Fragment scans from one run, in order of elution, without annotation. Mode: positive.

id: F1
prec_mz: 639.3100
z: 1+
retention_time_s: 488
peak_mz: [393.0857, 394.0888, 395.0901, 526.1829, 527.1855, 582.2448, 583.2480, 639.3095]
h: [42, 74, 81, 139, 308, 214, 999, 168]

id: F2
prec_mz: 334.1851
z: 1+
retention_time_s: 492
peak_mz: [97.1313, 101.0479, 109.1177, 111.1091, 113.0528, 115.1221, 123.1607, 131.0995, 139.1452, 141.0845, 143.0661, 149.1049, 151.0308, 155.1066, 157.1613, 167.1093, 169.1295, 171.1647, 215.2359, 227.1346, 257.1390, 261.0902, 271.2874, 274.2934, 275.0923, 276.2365, 292.2410, 299.1519, 306.1548, 316.2390, 317.2262]
h: [202, 243, 148, 79, 193, 196, 98, 77, 41, 74, 54, 148, 46, 45, 156, 95, 112, 211, 91, 57, 54, 48, 41, 142, 50, 66, 70, 126, 85, 490, 999]

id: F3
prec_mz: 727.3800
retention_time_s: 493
peak_mz: [369.1818, 613.2686, 669.3301, 727.3831]
h: [75, 325, 999, 375]

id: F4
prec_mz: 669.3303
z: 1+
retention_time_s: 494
peak_mz: [181.0258, 245.0935, 283.1092, 313.1196, 369.1819, 501.1432, 557.2061, 613.2687, 669.3307]
h: [213, 84, 125, 326, 999, 41, 527, 808, 320]

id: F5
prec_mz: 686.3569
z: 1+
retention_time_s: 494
peak_mz: [127.0674, 133.0861, 143.8136, 173.0664, 184.0734, 223.0655, 226.0624, 230.0924, 241.0625, 245.0923, 359.0093, 372.9402, 381.3782, 386.2081, 401.2074, 487.1618, 596.7909, 606.1420]
h: [67, 121, 55, 59, 247, 66, 150, 181, 140, 186, 67, 62, 70, 999, 690, 63, 65, 71]

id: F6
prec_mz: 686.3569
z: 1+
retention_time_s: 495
peak_mz: [386.2206, 401.1612, 668.6661, 669.4301]
h: [57, 59, 116, 999]

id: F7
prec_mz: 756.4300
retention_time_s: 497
peak_mz: [104.1060, 133.0858, 184.0737, 369.1818, 476.8662, 557.2041, 613.2685, 669.3297, 756.4307]
h: [43, 118, 77, 141, 41, 78, 472, 999, 131]

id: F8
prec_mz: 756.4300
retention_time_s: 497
peak_mz: [669.3431, 747.3365, 756.4379]
h: [999, 138, 97]

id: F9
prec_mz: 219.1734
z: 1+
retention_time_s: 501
peak_mz: [107.1464, 121.1128, 123.1555, 133.0997, 137.1418, 149.1415, 159.0495, 161.1189, 161.8978, 163.2006, 173.1878, 177.1894, 178.0122, 191.1384, 201.0995, 203.2288]
h: [47, 202, 225, 120, 84, 220, 453, 237, 42, 314, 206, 491, 64, 340, 999, 307]

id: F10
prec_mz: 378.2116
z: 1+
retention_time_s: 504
peak_mz: [97.0857, 157.0604, 319.1962, 320.2327, 360.2882, 361.1817]
h: [56, 52, 999, 58, 113, 83]

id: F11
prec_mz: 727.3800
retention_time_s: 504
peak_mz: [123.0409, 137.0570, 138.9948, 145.9751, 154.1888, 179.0385, 182.8739, 192.1429, 195.0991, 209.0742, 251.1250, 267.1224, 286.9449, 309.1693, 369.1796, 513.6535, 613.2683, 655.4011, 669.3291]
h: [126, 139, 60, 51, 56, 56, 46, 47, 61, 52, 85, 80, 59, 67, 99, 63, 329, 89, 999]

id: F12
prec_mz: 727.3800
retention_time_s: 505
peak_mz: [597.3276, 639.3690, 667.3824, 669.3446, 683.4226, 709.4359]
h: [85, 54, 72, 999, 51, 138]

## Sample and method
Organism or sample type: Homo sapiens
MS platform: LTQ Velos ETD
Study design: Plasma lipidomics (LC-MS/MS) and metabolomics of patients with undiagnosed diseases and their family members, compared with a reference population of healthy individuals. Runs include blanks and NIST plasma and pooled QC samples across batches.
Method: LC-MS/MS lipidomics, positive mode
Material: blood plasma
Project: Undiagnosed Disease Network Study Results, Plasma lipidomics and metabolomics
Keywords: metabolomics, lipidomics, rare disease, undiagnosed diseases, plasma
